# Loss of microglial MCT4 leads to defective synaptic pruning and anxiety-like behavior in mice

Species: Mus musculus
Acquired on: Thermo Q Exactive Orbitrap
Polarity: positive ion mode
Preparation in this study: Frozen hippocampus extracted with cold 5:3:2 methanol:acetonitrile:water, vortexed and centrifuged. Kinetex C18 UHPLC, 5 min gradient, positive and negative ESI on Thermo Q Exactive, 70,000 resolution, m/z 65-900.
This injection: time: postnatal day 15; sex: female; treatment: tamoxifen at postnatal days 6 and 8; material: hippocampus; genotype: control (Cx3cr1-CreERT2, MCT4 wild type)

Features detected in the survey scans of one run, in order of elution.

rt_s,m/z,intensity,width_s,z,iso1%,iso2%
229,160.984,3.4e5,12,-,-,-
229,472.735,3.3e5,2,-,-,-
229,237.020,3.3e5,5,-,-,-
229,401.727,3.2e5,4,-,-,-
229,117.028,3.1e5,5,-,-,-
229,291.647,2.8e5,3,-,-,-
229,125.045,2.7e5,3,-,-,-
229,101.984,2.4e5,3,-,-,-
229,103.034,2.4e5,3,-,-,-
229,103.532,2.4e5,5,-,-,-
229,191.015,2.2e5,2,-,-,-
229,524.371,2.1e5,3,-,-,-
229,422.762,2.0e5,3,-,-,-
229,338.907,1.9e5,2,-,-,-
229,806.569,1.9e5,3,-,-,-
229,336.909,1.9e5,3,-,-,-
229,496.339,1.8e5,4,-,-,-
229,186.986,1.8e5,3,-,-,-
229,131.024,1.7e5,4,-,-,-
229,467.207,1.7e5,2,-,-,-
229,173.957,1.5e5,6,-,-,-
229,407.260,1.5e5,3,-,-,-
229,415.261,5.3e5,3,-,-,-
229,140.951,5.3e5,8,-,-,-
229,124.957,5.2e5,7,-,-,-
229,193.504,4.2e5,3,-,-,-
229,192.977,2.9e5,4,-,-,-
229,89.003,2.5e5,2,-,-,-
229,544.340,2.4e5,2,-,-,-
229,423.769,2.4e5,4,-,-,-
229,131.022,2.3e5,4,-,-,-
229,95.060,2.2e5,12,-,-,-
229,407.275,2.0e5,2,-,-,-
229,288.160,1.6e5,3,-,-,-
229,194.975,1.2e5,11,-,-,-
230,185.024,5.5e5,3,-,-,-
230,247.943,4.5e5,14,-,-,-
230,89.010,3.8e5,3,-,-,-
230,113.036,3.3e5,3,-,-,-
230,275.938,2.7e5,7,-,-,-
230,290.610,2.5e5,3,-,-,-
230,69.495,2.4e5,3,-,-,-
230,277.860,2.1e5,4,-,-,-
230,125.530,2.1e5,7,-,-,-
230,154.005,1.1e5,3,-,-,-
230,91.007,7.1e5,1,-,-,-
230,211.988,6.2e5,5,-,-,-
230,302.914,4.4e5,6,-,-,-
230,192.022,3.9e5,7,-,-,-
230,94.547,3.4e5,7,-,-,-
230,137.038,3.2e5,3,-,-,-
230,119.014,3.2e5,6,-,-,-
230,116.015,3.1e5,4,-,-,-
230,316.891,2.8e5,3,-,-,-
230,173.960,2.8e5,5,-,-,-
230,166.487,2.7e5,4,-,-,-
230,308.858,2.6e5,3,-,-,-
230,108.523,2.5e5,2,-,-,-
230,304.911,1.8e5,5,-,-,-
231,102.030,6.7e5,5,-,-,-
231,310.855,2.0e5,2,-,-,-
231,113.519,1.3e5,3,-,-,-
231,150.996,6.0e5,15,-,-,-
231,170.961,4.9e5,5,-,-,-
231,131.930,4.4e5,4,-,-,-
231,217.979,2.8e5,5,-,-,-
231,100.511,1.5e5,2,-,-,-
231,196.026,1.7e5,4,-,-,-
231,133.927,1.4e5,5,-,-,-
231,179.991,1.2e5,12,-,-,-
231,197.013,1.0e5,2,-,-,-
232,81.045,2.7e5,19,-,-,-
232,133.033,3.2e5,3,-,-,-
232,193.989,2.2e5,9,-,-,-
232,156.984,1.6e5,8,-,-,-
232,221.994,1.4e5,3,-,-,-
232,212.986,1.2e5,2,-,-,-
232,190.967,1.2e5,3,-,-,-
232,89.003,1.2e5,8,-,-,-
232,139.024,1.8e5,3,-,-,-
232,162.984,1.3e5,3,-,-,-
233,282.910,1.0e5,5,-,-,-
233,124.041,1.1e5,7,-,-,-
233,224.128,9.4e4,3,-,-,-
233,113.960,1.7e5,5,-,-,-
233,132.004,1.0e5,5,-,-,-
233,165.994,1.4e5,18,-,-,-
233,159.990,9.1e4,2,-,-,-
233,176.954,8.7e4,3,-,-,-
234,156.508,1.5e5,10,-,-,-
234,72.937,4.3e5,2,-,-,-
234,96.961,3.7e5,3,-,-,-
234,159.006,1.4e5,4,-,-,-
234,109.026,1.4e5,4,-,-,-
234,193.007,1.3e5,2,-,-,-
234,181.503,1.1e5,3,-,-,-
234,116.107,1.1e5,9,-,-,-
234,130.050,9.4e4,11,-,-,-
234,162.472,8.7e4,3,-,-,-
235,115.964,4.6e5,10,-,-,-
